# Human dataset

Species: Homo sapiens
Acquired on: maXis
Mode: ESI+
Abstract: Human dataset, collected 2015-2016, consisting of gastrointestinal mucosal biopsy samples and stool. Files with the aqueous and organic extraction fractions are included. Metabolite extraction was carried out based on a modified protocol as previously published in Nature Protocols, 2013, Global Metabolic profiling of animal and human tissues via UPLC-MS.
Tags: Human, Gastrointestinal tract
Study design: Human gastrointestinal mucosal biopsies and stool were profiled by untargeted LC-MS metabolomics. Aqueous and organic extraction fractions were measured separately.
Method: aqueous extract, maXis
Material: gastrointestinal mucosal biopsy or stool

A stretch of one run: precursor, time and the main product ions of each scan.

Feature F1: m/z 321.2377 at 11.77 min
91.0548	0.55
93.0732	0.59
97.0628	0.90
97.0999	0.57
100.1116	0.57
105.0721	0.55
113.0835	0.56
121.0991	0.59
122.1007	0.59
135.0314	0.56
138.0909	0.75
163.1485	0.87
165.1086	0.56
223.1980	0.63
235.2072	0.62
252.2672	0.60
260.0690	0.67
292.2984	1.00

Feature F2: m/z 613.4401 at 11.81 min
95.0890	0.09
175.0634	0.09
188.1057	0.09
212.1006	0.10
215.2454	0.09
312.1354	0.09
321.2290	0.11
327.2213	0.10
335.2191	0.14
337.2307	0.10
344.1800	0.09
447.2814	0.09
479.3253	0.13
610.0590	0.10
611.3561	0.09
611.4147	0.18
611.4374	0.11
613.4429	1.00

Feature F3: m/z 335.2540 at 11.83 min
98.0554	0.40
110.1067	0.71
119.0696	0.47
128.1084	0.46
131.0882	0.52
141.0948	0.50
148.1063	0.46
166.9887	0.40
170.9916	0.50
176.1473	0.46
183.1663	0.48
187.0318	0.41
199.0336	0.44
213.1047	0.44
278.2444	0.42
287.1549	0.43
307.3335	0.42
335.2553	1.00

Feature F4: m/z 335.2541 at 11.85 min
95.0860	0.45
107.0912	0.36
121.1015	0.50
123.1189	0.46
130.9988	0.46
135.0500	0.31
143.0002	0.31
153.0269	0.39
154.1268	0.59
157.9894	0.34
166.1223	0.34
170.9953	0.47
185.0122	0.45
223.0912	0.53
252.0663	0.33
261.2212	0.61
313.2042	0.36
335.2539	1.00

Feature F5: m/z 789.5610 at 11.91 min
134.0935	0.02
184.0728	0.05
187.1131	0.01
215.1764	0.01
292.1261	0.01
357.2767	0.03
358.2828	0.01
397.2693	0.05
398.2796	0.02
403.2751	0.02
415.2797	0.07
416.2853	0.01
433.2846	0.01
434.2965	0.01
505.3402	0.01
787.5334	0.02
788.0395	0.01
789.5606	1.00

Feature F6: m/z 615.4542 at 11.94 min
269.1589	0.24
269.2443	0.12
281.2420	0.13
297.2756	0.16
299.8192	0.11
319.2213	0.17
321.2094	0.11
335.2254	0.26
337.2064	0.14
337.2342	0.26
338.2374	0.13
339.2159	0.30
353.2389	0.28
357.2319	0.15
597.4225	0.11
599.4594	0.12
613.4417	0.43
615.4564	1.00

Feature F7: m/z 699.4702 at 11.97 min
175.1325	0.10
181.0837	0.10
233.1839	0.09
263.1689	0.09
299.2389	0.10
306.2712	0.17
308.2831	0.11
336.1706	0.14
343.2390	0.10
371.2336	0.09
392.7428	0.10
403.2813	0.19
637.3831	0.09
674.4035	0.09
691.2686	0.11
696.5044	0.11
697.4224	0.09
699.4724	1.00

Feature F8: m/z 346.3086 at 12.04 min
91.0586	0.09
108.0778	0.08
112.0757	0.16
121.0978	0.09
123.1167	0.13
133.1033	0.08
138.0897	0.12
164.1083	0.14
178.1285	0.12
192.1533	0.08
222.1586	0.08
278.2475	0.09
305.2296	0.11
318.3193	0.09
324.2213	0.10
341.2381	0.16
344.2237	0.09
346.3073	1.00

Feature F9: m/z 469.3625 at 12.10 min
93.0694	0.08
107.0891	0.08
123.0944	0.09
141.9542	0.09
160.0742	0.14
161.0784	0.09
186.0637	0.25
187.0671	0.17
189.1662	0.12
191.0211	0.08
215.1578	0.10
305.2791	0.21
341.2441	0.11
401.0452	0.18
463.9434	0.09
466.3763	0.09
467.3446	0.10
469.3603	1.00

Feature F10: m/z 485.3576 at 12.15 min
105.0742	0.09
153.8848	0.10
166.1197	0.09
204.0229	0.11
212.1992	0.09
265.0645	0.10
271.1812	0.09
318.1841	0.12
339.2197	0.15
340.2371	0.11
341.2332	0.10
348.1734	0.10
359.2427	0.13
401.1609	0.09
455.3206	0.10
482.3663	0.17
483.3787	0.23
485.3577	1.00

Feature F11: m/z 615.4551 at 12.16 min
157.1110	0.15
177.1162	0.08
295.2332	0.10
312.2023	0.09
321.2381	0.09
333.2012	0.13
335.2198	0.23
337.2352	0.22
339.2189	0.12
353.1545	0.10
432.2757	0.09
435.2647	0.10
505.3280	0.12
516.3532	0.10
595.4180	0.10
598.4530	0.09
613.4439	0.52
615.4562	1.00

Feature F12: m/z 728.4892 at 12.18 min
157.1384	0.05
175.1357	0.05
219.0432	0.04
244.1604	0.05
309.1994	0.05
309.2479	0.09
337.2565	0.07
353.2442	0.07
369.3508	0.06
414.2987	0.10
430.2896	0.07
438.2296	0.06
447.3717	0.05
563.3792	0.06
631.9885	0.05
725.4792	0.05
725.5168	0.09
728.4941	1.00

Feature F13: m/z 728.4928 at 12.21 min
62.9691	0.04
175.1313	0.05
180.1111	0.04
224.1267	0.04
240.8103	0.04
246.1422	0.05
320.7416	0.04
355.2706	0.04
393.3117	0.04
429.3015	0.04
436.3360	0.04
564.3857	0.06
663.9271	0.04
725.4764	0.06
726.4729	0.06
726.5493	0.04
726.7968	0.07
728.4929	1.00

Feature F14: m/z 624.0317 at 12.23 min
393.9693	0.03
413.9743	0.02
415.9692	0.02
455.9831	0.03
475.9905	0.03
477.9871	0.06
540.0042	0.14
541.0060	0.02
558.0149	0.06
622.0286	1.00
624.0324	0.03

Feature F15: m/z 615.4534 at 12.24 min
117.0886	0.06
139.0502	0.06
175.1353	0.09
317.2028	0.10
321.1819	0.07
331.1966	0.10
332.2003	0.08
333.1678	0.08
335.2182	0.50
336.2194	0.06
337.0597	0.06
337.2314	0.09
339.2491	0.10
431.2828	0.06
438.8087	0.08
475.2814	0.10
613.4382	0.31
615.4570	1.00

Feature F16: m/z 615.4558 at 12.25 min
115.0923	0.08
137.1115	0.08
200.1017	0.08
210.0735	0.08
317.2077	0.10
319.2231	0.16
321.2415	0.08
335.2172	0.33
337.2207	0.12
338.2124	0.14
338.2331	0.09
339.2336	0.12
483.8193	0.08
595.4233	0.08
597.4623	0.09
612.4125	0.09
613.4455	0.18
615.4570	1.00

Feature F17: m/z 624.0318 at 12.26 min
393.9697	0.03
415.9703	0.02
455.9847	0.03
475.9923	0.03
477.9870	0.06
540.0052	0.14
558.0143	0.05
622.0287	1.00
624.0291	0.03

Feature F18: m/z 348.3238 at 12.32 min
112.0764	0.15
121.1021	0.13
124.1057	0.15
131.0830	0.12
138.0945	0.13
150.1366	0.16
152.1100	0.12
154.1218	0.13
161.1051	0.13
165.0901	0.14
169.1576	0.13
184.0714	0.13
209.0825	0.14
224.1327	0.12
246.9077	0.14
261.1261	0.13
346.3121	0.15
348.3230	1.00

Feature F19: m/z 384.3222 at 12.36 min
98.9857	0.14
109.1002	0.15
143.9946	0.14
153.0230	0.16
159.0301	0.15
172.9883	0.17
178.9769	0.14
187.0029	0.15
195.0470	0.19
201.0215	0.34
209.0479	0.15
269.1398	0.19
299.0031	0.14
321.2101	0.14
321.3085	0.15
341.1708	0.22
357.2490	0.16
384.3206	1.00

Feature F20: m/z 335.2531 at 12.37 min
91.0548	0.53
93.0694	0.45
107.0891	1.00
109.1002	0.45
121.1011	0.83
137.0950	0.54
147.1221	0.47
150.1436	0.45
154.1233	0.74
156.1172	0.45
156.1371	0.48
157.0161	0.47
163.1447	0.71
166.0888	0.78
191.1834	0.49
272.8649	0.44
333.2998	0.45
335.2534	0.88

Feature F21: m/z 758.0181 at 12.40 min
175.1333	0.13
184.0714	0.20
195.0017	0.14
233.1752	0.09
251.0339	0.11
299.2558	0.12
389.2442	0.10
464.2746	0.12
477.3054	0.12
482.2859	0.10
513.3154	0.10
680.4423	0.11
754.5417	0.13
755.5552	0.12
755.5767	0.12
755.6406	0.13
756.4922	0.14
758.0184	1.00

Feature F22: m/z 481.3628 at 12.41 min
163.1447	0.08
183.1302	0.08
215.1928	0.10
216.0812	0.08
221.0299	0.08
225.0812	0.08
252.1262	0.08
287.2686	0.08
318.8055	0.09
344.8042	0.08
361.1655	0.08
369.3507	0.08
399.7231	0.08
403.3641	0.09
423.2693	0.07
464.3636	0.08
479.3482	0.11
481.3607	1.00

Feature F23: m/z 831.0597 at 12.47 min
108.0882	0.07
115.0741	0.11
166.0863	0.08
173.0992	0.07
277.1885	0.09
283.0214	0.10
465.3615	0.08
466.3605	0.07
480.5197	0.08
574.5213	0.10
651.4379	0.08
672.4951	0.09
712.1877	0.08
787.4620	0.07
795.0139	0.07
827.5695	0.08
829.5383	0.15
831.0628	1.00

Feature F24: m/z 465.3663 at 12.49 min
93.0675	0.14
98.9897	0.16
107.0860	0.15
132.1012	0.15
133.0132	0.14
154.9333	0.14
197.0394	0.14
197.0897	0.14
245.2001	0.14
252.0915	0.14
315.8135	0.15
323.2593	0.20
376.1782	0.24
384.1996	0.14
447.3001	0.16
449.8333	0.15
463.3553	0.24
465.3700	1.00

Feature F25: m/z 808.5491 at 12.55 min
175.1345	0.11
180.1050	0.04
184.0757	0.04
233.1792	0.08
244.1235	0.06
326.2992	0.07
340.3142	0.05
485.4106	0.04
487.3762	0.04
503.3100	0.05
507.2898	0.04
533.4927	0.04
552.5323	0.18
665.4359	0.05
777.5197	0.04
805.5381	0.06
805.8438	0.05
808.5485	1.00

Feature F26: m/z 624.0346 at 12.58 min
393.9679	0.03
455.9859	0.03
475.9904	0.03
477.9862	0.05
540.0032	0.12
558.0153	0.04
622.0287	1.00
624.0329	0.03

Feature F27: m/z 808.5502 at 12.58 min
144.0636	0.09
183.0791	0.06
189.0896	0.06
195.1444	0.06
243.1198	0.06
313.2793	0.06
339.6903	0.07
344.1838	0.06
463.2776	0.07
550.5159	0.07
551.5228	0.08
552.5349	0.30
679.4421	0.06
715.4952	0.06
742.1730	0.06
786.8483	0.06
805.4316	0.07
808.5471	1.00

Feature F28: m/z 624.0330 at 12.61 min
393.9695	0.03
413.9743	0.02
415.9719	0.02
455.9832	0.03
475.9939	0.03
477.9880	0.06
540.0050	0.12
541.0104	0.03
558.0176	0.04
622.0283	1.00
624.0347	0.03

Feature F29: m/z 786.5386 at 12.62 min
175.1305	0.06
175.1601	0.03
183.0308	0.03
184.0698	0.06
313.2037	0.03
341.3027	0.04
464.2740	0.03
487.2565	0.04
490.2999	0.03
524.5042	0.04
563.3770	0.04
605.5671	0.03
621.4119	0.04
622.4045	0.03
658.4061	0.03
778.5859	0.03
780.9200	0.03
786.5344	1.00

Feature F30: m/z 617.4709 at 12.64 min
125.9911	0.20
181.1000	0.19
290.9295	0.31
331.9690	0.17
335.2163	0.45
337.2378	0.21
339.2392	0.19
340.2561	0.19
413.9756	0.26
421.2863	0.18
449.2641	0.19
455.9975	0.19
477.9899	0.59
496.0083	0.20
540.0059	0.77
558.0274	0.37
615.4537	0.38
617.4714	1.00
